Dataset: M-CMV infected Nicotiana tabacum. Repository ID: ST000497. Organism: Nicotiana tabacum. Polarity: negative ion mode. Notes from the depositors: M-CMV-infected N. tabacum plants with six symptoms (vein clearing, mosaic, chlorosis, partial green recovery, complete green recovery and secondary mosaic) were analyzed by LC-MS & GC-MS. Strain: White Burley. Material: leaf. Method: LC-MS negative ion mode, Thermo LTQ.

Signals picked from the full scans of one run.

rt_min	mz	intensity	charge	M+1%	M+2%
0.11	144.1	7.7e2	-	-	-
0.25	111.3	1.9e3	-	-	-
0.35	88.4	2.4e3	-	-	-
0.36	178.3	7.6e2	-	-	-
0.44	222.2	6.3e2	-	-	-
0.55	618.9	5.2e2	-	-	-
0.56	407.1	4.8e3	1	25	-
0.56	613.0	4.7e3	-	-	-
0.56	405.1	4.4e3	-	-	-
0.56	638.3	2.4e3	-	-	-
0.56	597.0	1.4e3	1	58	-
0.56	826.8	1.2e3	-	-	-
0.56	390.2	3.1e3	-	-	-
0.56	409.1	2.6e3	-	-	-
0.56	85.1	2.6e3	-	-	-
0.56	421.0	2.5e3	1	16	-
0.56	219.0	2.2e3	-	-	-
0.56	247.0	1.4e3	-	-	-
0.56	427.0	1.0e3	-	-	-
0.56	362.2	5.1e2	-	-	-
0.58	450.9	3.6e3	-	-	-
0.59	351.0	3.2e3	-	-	-
0.59	495.7	1.1e3	-	-	-
0.59	703.1	7.7e2	-	-	-
0.59	257.2	5.1e2	-	-	-
0.60	300.1	3.3e3	-	-	-
0.60	169.1	1.7e3	-	-	-
0.61	188.1	3.6e3	-	-	-
0.61	177.0	1.9e3	-	-	-
0.61	431.0	4.8e3	-	-	-
0.61	409.0	4.1e3	-	-	-
0.61	142.2	2.9e3	-	-	-
0.61	391.9	2.6e3	-	-	-
0.61	302.0	1.5e3	-	-	-
0.61	470.1	9.9e2	-	-	-
0.62	317.1	4.7e3	-	-	-
0.62	375.9	4.5e3	-	-	-
0.62	342.2	4.5e3	-	-	-
0.62	421.0	4.4e3	1	40	-
0.62	253.0	4.0e3	-	-	-
